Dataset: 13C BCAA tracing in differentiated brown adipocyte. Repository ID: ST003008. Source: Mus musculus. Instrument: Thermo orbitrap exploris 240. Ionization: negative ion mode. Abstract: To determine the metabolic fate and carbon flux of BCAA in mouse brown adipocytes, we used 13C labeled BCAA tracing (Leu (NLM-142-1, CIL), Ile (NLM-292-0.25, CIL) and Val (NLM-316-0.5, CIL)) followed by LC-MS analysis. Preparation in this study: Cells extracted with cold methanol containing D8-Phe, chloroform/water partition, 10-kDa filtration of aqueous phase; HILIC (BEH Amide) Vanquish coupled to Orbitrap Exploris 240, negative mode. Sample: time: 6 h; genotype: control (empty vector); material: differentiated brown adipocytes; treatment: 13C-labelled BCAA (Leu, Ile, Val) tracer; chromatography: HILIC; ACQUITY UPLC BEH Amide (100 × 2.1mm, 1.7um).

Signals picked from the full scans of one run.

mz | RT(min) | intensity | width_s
135.0866 | 1.28 | 2.7e5 | 9
202.0981 | 1.28 | 2.1e5 | 15
290.9691 | 1.28 | 1.1e5 | 18
273.1054 | 1.28 | 1.1e5 | 10
325.1144 | 1.28 | 1.0e5 | 4
203.9625 | 1.28 | 8.6e4 | 6
136.1075 | 1.28 | 7.3e4 | 24
131.0625 | 1.30 | 4.5e5 | 12
188.9975 | 1.30 | 3.6e5 | 10
231.0638 | 1.30 | 2.3e5 | 11
164.0023 | 1.30 | 2.1e5 | 11
292.1397 | 1.30 | 1.9e5 | 10
179.0381 | 1.30 | 1.7e5 | 22
202.1145 | 1.30 | 1.4e5 | 10
295.9913 | 1.30 | 8.7e4 | 6
295.1149 | 1.31 | 4.2e5 | 9
88.0040 | 1.31 | 3.8e5 | 59
79.9573 | 1.31 | 3.6e5 | 25
287.1210 | 1.31 | 3.0e5 | 10
368.2019 | 1.31 | 2.5e5 | 6
252.1010 | 1.31 | 2.3e5 | 10
101.0357 | 1.31 | 1.7e5 | 10
348.0196 | 1.31 | 1.4e5 | 13
204.9244 | 1.31 | 1.4e5 | 12
424.0748 | 1.31 | 1.3e5 | 16
202.0431 | 1.31 | 1.3e5 | 8
378.1183 | 1.31 | 1.2e5 | 6
121.9996 | 1.31 | 1.0e5 | 18
185.1184 | 1.31 | 9.3e4 | 19
353.1827 | 1.31 | 9.3e4 | 5
270.0931 | 1.31 | 9.1e4 | 8
305.8766 | 1.31 | 7.4e4 | 8
94.9808 | 1.33 | 3.7e5 | 16
309.1151 | 1.33 | 2.5e5 | 10
112.0041 | 1.33 | 2.0e5 | 37
202.0996 | 1.33 | 2.0e5 | 6
454.1930 | 1.33 | 1.7e5 | 13
164.0565 | 1.33 | 1.7e5 | 6
321.0053 | 1.33 | 1.6e5 | 11
120.0484 | 1.33 | 1.1e5 | 12
267.1295 | 1.33 | 1.0e5 | 9
355.1702 | 1.33 | 1.0e5 | 7
349.8581 | 1.33 | 7.0e4 | 20
278.1221 | 1.34 | 7.9e5 | 12
193.0344 | 1.34 | 4.6e5 | 12
89.0429 | 1.34 | 2.1e5 | 10
292.1405 | 1.34 | 2.0e5 | 3
282.0832 | 1.34 | 1.8e5 | 9
361.2436 | 1.34 | 1.7e5 | 6
281.0409 | 1.34 | 1.1e5 | 10
235.9739 | 1.34 | 1.1e5 | 10
214.0333 | 1.34 | 1.1e5 | 4
299.0824 | 1.34 | 1.0e5 | 7
279.1089 | 1.34 | 9.2e4 | 8
254.0980 | 1.34 | 8.4e4 | 7
123.9752 | 1.36 | 2.5e5 | 26
105.9895 | 1.36 | 1.7e5 | 59
233.0531 | 1.36 | 1.7e5 | 15
195.0316 | 1.36 | 1.6e5 | 7
273.1109 | 1.36 | 1.3e5 | 11
92.9280 | 1.36 | 1.1e5 | 13
283.1132 | 1.36 | 1.1e5 | 4
219.0874 | 1.36 | 7.0e4 | 5
160.9744 | 1.37 | 2.6e5 | 16
236.0274 | 1.37 | 2.3e5 | 10
211.0588 | 1.37 | 1.9e5 | 13
172.9579 | 1.37 | 1.5e5 | 9
159.0664 | 1.37 | 1.5e5 | 8
183.0662 | 1.37 | 1.0e5 | 15
417.8723 | 1.37 | 1.0e5 | 14
416.9047 | 1.37 | 8.1e4 | 13
278.0123 | 1.37 | 7.1e4 | 5
297.1290 | 1.38 | 5.9e5 | 5
299.1446 | 1.38 | 5.8e5 | 8
206.9615 | 1.38 | 4.1e5 | 14
244.8974 | 1.38 | 1.7e5 | 27
294.0961 | 1.38 | 1.4e5 | 12
274.0757 | 1.38 | 9.6e4 | 17
354.0520 | 1.38 | 9.3e4 | 11
332.8955 | 1.40 | 1.5e5 | 43
161.0455 | 1.41 | 8.3e5 | 5
199.0379 | 1.41 | 7.7e5 | 10
197.0223 | 1.41 | 5.7e5 | 10
199.0192 | 1.41 | 2.4e5 | 10
124.9800 | 1.41 | 1.9e5 | 51
352.0074 | 1.41 | 1.6e5 | 8
163.0071 | 1.41 | 1.6e5 | 10
357.0138 | 1.41 | 1.2e5 | 9
97.0044 | 1.41 | 9.7e4 | 33
374.8800 | 1.41 | 9.3e4 | 24
94.9251 | 1.41 | 9.1e4 | 10
197.0434 | 1.41 | 7.4e4 | 10
158.9774 | 1.43 | 4.0e5 | 15
224.0413 | 1.43 | 3.9e5 | 8
282.1099 | 1.43 | 2.6e5 | 9
233.0667 | 1.43 | 1.3e5 | 6
267.0907 | 1.43 | 9.9e4 | 18
207.0513 | 1.43 | 7.9e4 | 7
180.0127 | 1.43 | 7.9e4 | 14
145.0507 | 1.43 | 7.6e4 | 10
120.0542 | 1.44 | 7.0e5 | 16
221.0667 | 1.44 | 6.9e5 | 9
101.0244 | 1.44 | 6.4e5 | 4
115.0766 | 1.44 | 6.2e5 | 14
163.0612 | 1.44 | 5.0e5 | 10
203.9708 | 1.44 | 3.7e5 | 12
284.1254 | 1.44 | 1.9e5 | 7
178.0157 | 1.44 | 1.5e5 | 17
251.1138 | 1.44 | 1.5e5 | 9
85.9996 | 1.44 | 1.1e5 | 5
151.0401 | 1.44 | 8.5e4 | 8
325.1255 | 1.44 | 8.2e4 | 10
351.0041 | 1.46 | 9.9e5 | 10
353.0196 | 1.46 | 8.5e5 | 11
71.0139 | 1.46 | 3.5e5 | 10
287.9946 | 1.46 | 2.0e5 | 92
202.0605 | 1.47 | 6.9e5 | 15
205.0347 | 1.47 | 4.1e5 | 21
286.9289 | 1.47 | 2.3e5 | 25
223.9273 | 1.47 | 1.9e5 | 34
209.0126 | 1.47 | 1.8e5 | 9
209.0669 | 1.47 | 1.7e5 | 10
363.0040 | 1.47 | 8.8e4 | 8
308.9051 | 1.47 | 8.8e4 | 13
202.0867 | 1.49 | 9.4e5 | 17
106.0776 | 1.49 | 8.4e5 | 14
101.0244 | 1.49 | 6.4e5 | 5
353.0012 | 1.49 | 6.1e5 | 10
179.0563 | 1.49 | 2.7e5 | 10
263.1031 | 1.49 | 2.5e5 | 10
349.9684 | 1.49 | 1.5e5 | 17
336.9891 | 1.49 | 1.1e5 | 26
134.8948 | 1.49 | 9.7e4 | 51
331.9980 | 1.50 | 1.0e6 | 18
91.0586 | 1.50 | 5.6e5 | 31
308.9942 | 1.50 | 3.6e5 | 13
79.9573 | 1.50 | 3.2e5 | 9
225.9640 | 1.50 | 2.2e5 | 30
347.9712 | 1.50 | 1.8e5 | 13
101.0608 | 1.50 | 1.6e5 | 23
394.9229 | 1.50 | 1.0e5 | 11
80.9652 | 1.50 | 1.0e5 | 22
154.9906 | 1.50 | 8.6e4 | 11
312.9883 | 1.50 | 8.3e4 | 4
112.0517 | 1.50 | 7.4e4 | 10
151.0072 | 1.51 | 5.9e5 | 12
188.9355 | 1.51 | 1.2e5 | 21
457.3032 | 1.51 | 1.1e5 | 11
117.0468 | 1.51 | 1.1e5 | 16
350.8899 | 1.51 | 9.7e4 | 13
235.9848 | 1.51 | 8.2e4 | 7
353.9179 | 1.51 | 7.4e4 | 23
310.9911 | 1.53 | 2.6e5 | 10
289.9802 | 1.53 | 1.3e5 | 17
180.0302 | 1.53 | 8.1e4 | 10
120.0700 | 1.53 | 7.4e4 | 13
188.9589 | 1.54 | 6.6e5 | 15
122.0611 | 1.54 | 6.3e5 | 31
118.0502 | 1.54 | 3.4e5 | 30
614.8306 | 1.54 | 2.3e5 | 15
113.9914 | 1.54 | 2.1e5 | 7
485.8700 | 1.54 | 1.2e5 | 18
335.9921 | 1.54 | 1.1e5 | 17
462.8860 | 1.54 | 1.1e5 | 16
489.8643 | 1.54 | 9.7e4 | 17
298.9912 | 1.54 | 8.9e4 | 22
247.9136 | 1.54 | 8.4e4 | 10
503.8412 | 1.54 | 8.1e4 | 17
339.0040 | 1.54 | 8.1e4 | 6
154.0371 | 1.54 | 8.1e4 | 9
188.9456 | 1.56 | 1.1e6 | 13
326.9867 | 1.56 | 4.9e5 | 17
393.8823 | 1.56 | 1.6e5 | 14
327.0046 | 1.56 | 1.2e5 | 17
166.0622 | 1.56 | 1.1e5 | 34
247.9177 | 1.56 | 1.1e5 | 35
630.8048 | 1.56 | 8.7e4 | 12
201.0071 | 1.56 | 8.6e4 | 22
117.0451 | 1.56 | 8.1e4 | 12
202.0515 | 1.57 | 2.3e5 | 21
121.0611 | 1.57 | 1.5e5 | 19
419.8666 | 1.57 | 1.1e5 | 15
83.0251 | 1.57 | 1.0e5 | 22
360.9034 | 1.57 | 1.0e5 | 19
338.9095 | 1.57 | 8.9e4 | 20
416.8662 | 1.59 | 5.2e5 | 17
401.8954 | 1.59 | 4.6e5 | 17
277.9235 | 1.59 | 2.7e5 | 18
334.9170 | 1.59 | 2.5e5 | 19
487.8670 | 1.59 | 1.9e5 | 14
616.8277 | 1.59 | 1.7e5 | 17
147.0122 | 1.59 | 1.5e5 | 22
179.0379 | 1.59 | 1.5e5 | 4
99.0088 | 1.59 | 1.2e5 | 31
180.9343 | 1.59 | 9.3e4 | 17
291.9777 | 1.59 | 7.9e4 | 17
403.8926 | 1.60 | 5.7e5 | 17
288.1567 | 1.60 | 4.8e5 | 15
336.9136 | 1.60 | 2.4e5 | 17
202.0962 | 1.60 | 1.2e5 | 10
346.2246 | 1.60 | 1.1e5 | 18
364.9832 | 1.60 | 9.7e4 | 17
202.0378 | 1.60 | 7.8e4 | 20
285.9433 | 1.60 | 7.6e4 | 10
188.9472 | 1.62 | 1.1e6 | 10
415.1196 | 1.62 | 6.5e5 | 13
285.1822 | 1.62 | 4.0e5 | 16
202.0665 | 1.62 | 2.5e5 | 15
268.9409 | 1.62 | 2.5e5 | 23
188.9623 | 1.62 | 2.4e5 | 14
377.9083 | 1.62 | 2.3e5 | 30
188.9394 | 1.62 | 2.3e5 | 15
202.0942 | 1.62 | 2.0e5 | 6
190.9391 | 1.62 | 2.0e5 | 14
188.9655 | 1.62 | 1.8e5 | 4
84.0091 | 1.62 | 1.7e5 | 10
120.0644 | 1.62 | 1.4e5 | 15
190.9636 | 1.62 | 1.1e5 | 15
263.1348 | 1.62 | 1.0e5 | 15
384.0072 | 1.62 | 1.0e5 | 11
618.8249 | 1.62 | 9.3e4 | 11
87.0451 | 1.62 | 8.1e4 | 17
190.9429 | 1.63 | 8.1e5 | 17
147.9622 | 1.63 | 4.7e5 | 17
261.1376 | 1.63 | 2.2e5 | 17
382.9373 | 1.63 | 1.8e5 | 6
612.8337 | 1.63 | 1.4e5 | 14
402.8961 | 1.63 | 8.2e4 | 10
328.9783 | 1.63 | 7.1e4 | 13
255.9746 | 1.65 | 4.8e5 | 9
321.9894 | 1.65 | 3.7e5 | 9
366.0149 | 1.65 | 3.2e5 | 10
120.0626 | 1.65 | 2.1e5 | 6
384.9343 | 1.65 | 1.1e5 | 6
326.9813 | 1.65 | 1.1e5 | 26
316.9622 | 1.65 | 1.1e5 | 10
340.9517 | 1.65 | 1.1e5 | 7
422.8576 | 1.65 | 1.0e5 | 16
545.9356 | 1.65 | 9.8e4 | 15
296.9756 | 1.65 | 9.2e4 | 13
365.9964 | 1.65 | 8.1e4 | 7
120.0604 | 1.66 | 4.5e5 | 10
406.8834 | 1.66 | 4.2e5 | 17
79.9573 | 1.66 | 3.0e5 | 7
323.9866 | 1.66 | 2.6e5 | 9
368.0119 | 1.66 | 2.4e5 | 10
175.0180 | 1.66 | 2.0e5 | 5
363.9993 | 1.66 | 1.3e5 | 10
298.1049 | 1.66 | 1.3e5 | 20
271.9488 | 1.66 | 9.8e4 | 4
144.9579 | 1.66 | 9.8e4 | 9
195.0258 | 1.66 | 8.7e4 | 7
201.0585 | 1.66 | 8.6e4 | 6
103.9812 | 1.66 | 7.4e4 | 11
203.0743 | 1.68 | 8.9e5 | 27
120.0597 | 1.68 | 7.6e5 | 9
202.0888 | 1.68 | 6.3e5 | 4
418.8633 | 1.68 | 6.1e5 | 17
190.9577 | 1.68 | 5.4e5 | 14
188.9605 | 1.68 | 4.6e5 | 9
120.0613 | 1.68 | 3.4e5 | 5
384.9013 | 1.68 | 3.1e5 | 12
249.1133 | 1.68 | 1.6e5 | 6
202.0991 | 1.68 | 1.5e5 | 8
296.9942 | 1.68 | 1.5e5 | 15
382.0101 | 1.68 | 1.2e5 | 20
341.0097 | 1.68 | 9.6e4 | 9
416.0219 | 1.68 | 7.8e4 | 6
351.9992 | 1.69 | 3.7e5 | 9
420.8603 | 1.69 | 3.2e5 | 17
383.9077 | 1.69 | 2.0e5 | 15
325.0069 | 1.69 | 1.7e5 | 5
188.9641 | 1.69 | 1.6e5 | 11
294.9783 | 1.69 | 1.6e5 | 13
225.0367 | 1.69 | 1.4e5 | 10
253.0314 | 1.69 | 1.1e5 | 7
249.9106 | 1.69 | 8.2e4 | 9
202.0605 | 1.70 | 3.0e5 | 9
292.9312 | 1.70 | 2.9e5 | 38
353.9963 | 1.70 | 2.6e5 | 11
370.9934 | 1.70 | 1.4e5 | 16
198.0174 | 1.70 | 1.3e5 | 9
225.9269 | 1.70 | 1.1e5 | 21
120.0207 | 1.70 | 1.0e5 | 13
379.9943 | 1.70 | 9.6e4 | 17
148.9702 | 1.70 | 9.2e4 | 8
202.0739 | 1.72 | 8.0e5 | 4
190.9440 | 1.72 | 4.9e5 | 4
190.9584 | 1.72 | 3.0e5 | 6
323.0098 | 1.72 | 1.9e5 | 8
179.0379 | 1.72 | 1.8e5 | 8
122.9729 | 1.72 | 1.4e5 | 24
288.9260 | 1.73 | 2.3e5 | 15
122.9729 | 1.73 | 1.5e5 | 8
221.0666 | 1.73 | 1.3e5 | 8
354.9544 | 1.73 | 1.0e5 | 6
167.9972 | 1.73 | 9.5e4 | 8
132.0304 | 1.73 | 8.0e4 | 10
356.0096 | 1.73 | 7.2e4 | 5
292.1404 | 1.73 | 7.0e4 | 10
193.0719 | 1.75 | 5.7e5 | 9
274.9489 | 1.75 | 2.1e5 | 23
137.9867 | 1.75 | 1.3e5 | 24
352.9574 | 1.76 | 1.2e5 | 8
257.0781 | 1.76 | 1.0e5 | 7
179.0562 | 1.79 | 2.6e5 | 18
113.9914 | 1.79 | 1.7e5 | 23
129.0307 | 1.79 | 1.3e5 | 37
191.0562 | 1.79 | 7.7e4 | 7
91.0586 | 1.80 | 8.7e5 | 3
149.0456 | 1.82 | 4.1e5 | 7
109.0408 | 1.82 | 1.3e5 | 21
87.0451 | 1.83 | 1.1e5 | 12
306.1561 | 1.85 | 1.3e5 | 13
211.0363 | 1.85 | 9.8e4 | 14
149.0608 | 1.86 | 9.0e4 | 17
113.0245 | 1.87 | 8.1e5 | 9
278.1247 | 1.87 | 1.4e5 | 12
146.9642 | 1.90 | 7.0e4 | 6
142.0203 | 1.91 | 1.5e5 | 20
298.0783 | 1.91 | 8.0e4 | 17
247.0588 | 1.91 | 7.2e4 | 11
217.0030 | 1.93 | 2.4e5 | 17
365.0658 | 1.93 | 1.1e5 | 7
401.2404 | 1.93 | 6.9e4 | 7
143.9915 | 1.94 | 3.3e5 | 15
270.0832 | 1.94 | 2.9e5 | 7
255.0472 | 1.94 | 1.2e5 | 21
99.0084 | 1.94 | 9.3e4 | 4
359.0776 | 1.96 | 2.7e5 | 8
240.0362 | 1.96 | 2.2e5 | 13
309.1558 | 1.96 | 7.1e4 | 12
156.9908 | 1.97 | 4.1e5 | 48
116.9725 | 1.97 | 2.7e5 | 12
169.0273 | 1.97 | 1.7e5 | 6
119.0171 | 1.97 | 1.6e5 | 21
235.9738 | 1.97 | 1.1e5 | 29
118.9696 | 1.97 | 9.4e4 | 10
208.9346 | 1.97 | 7.8e4 | 5
243.0642 | 1.98 | 9.6e5 | 6
149.0456 | 1.98 | 9.4e5 | 8
332.0593 | 1.98 | 6.6e5 | 5
134.0472 | 1.98 | 5.4e5 | 5
171.1027 | 1.98 | 5.3e5 | 20
223.0201 | 1.98 | 2.3e5 | 45
257.0798 | 1.98 | 1.8e5 | 5
237.0981 | 1.98 | 1.2e5 | 6
184.0382 | 1.98 | 1.1e5 | 9
226.0126 | 1.98 | 1.1e5 | 5
251.1138 | 1.98 | 8.8e4 | 7
311.9019 | 1.98 | 8.5e4 | 7
379.0268 | 1.98 | 8.4e4 | 4
285.0749 | 1.98 | 7.9e4 | 5
177.0307 | 1.98 | 7.3e4 | 16
292.9461 | 2.00 | 7.0e5 | 21
296.0825 | 2.00 | 6.9e5 | 8
183.1027 | 2.00 | 5.5e5 | 5
228.9842 | 2.00 | 4.5e5 | 16
270.9949 | 2.00 | 4.4e5 | 5
177.0769 | 2.00 | 4.3e5 | 8
374.8943 | 2.00 | 3.9e5 | 16
310.9023 | 2.00 | 3.5e5 | 11
233.9243 | 2.00 | 3.1e5 | 11
309.1194 | 2.00 | 2.9e5 | 10
199.1706 | 2.00 | 2.1e5 | 25
234.9215 | 2.00 | 2.1e5 | 9
211.9732 | 2.00 | 2.0e5 | 15
159.0662 | 2.00 | 1.6e5 | 12
323.0864 | 2.00 | 1.5e5 | 6
434.0264 | 2.00 | 1.4e5 | 4
249.0982 | 2.00 | 1.3e5 | 8
122.9787 | 2.00 | 1.3e5 | 31
201.1133 | 2.00 | 1.2e5 | 10
195.0140 | 2.00 | 1.1e5 | 4
262.0934 | 2.00 | 1.1e5 | 8
202.0637 | 2.00 | 1.1e5 | 3
199.1339 | 2.00 | 1.1e5 | 14
316.9825 | 2.00 | 1.1e5 | 8
389.0911 | 2.00 | 9.4e4 | 3
181.0871 | 2.00 | 8.1e4 | 22
294.9428 | 2.00 | 8.0e4 | 6
197.9939 | 2.00 | 7.9e4 | 15
202.0955 | 2.00 | 7.7e4 | 7
405.0889 | 2.00 | 7.7e4 | 3
419.1304 | 2.00 | 7.6e4 | 4
332.8843 | 2.00 | 7.5e4 | 8
196.9944 | 2.01 | 8.5e5 | 16
173.9575 | 2.01 | 8.0e5 | 16
154.9906 | 2.01 | 5.9e5 | 16
242.1763 | 2.01 | 5.8e5 | 8
175.0183 | 2.01 | 5.6e5 | 24
174.9548 | 2.01 | 5.0e5 | 16
85.0295 | 2.01 | 4.5e5 | 25
193.0175 | 2.01 | 3.9e5 | 12
163.0183 | 2.01 | 2.6e5 | 8
319.0106 | 2.01 | 2.2e5 | 16
314.9843 | 2.01 | 2.0e5 | 16
255.9607 | 2.01 | 1.9e5 | 15
315.9273 | 2.01 | 1.7e5 | 16
213.0882 | 2.01 | 1.7e5 | 6
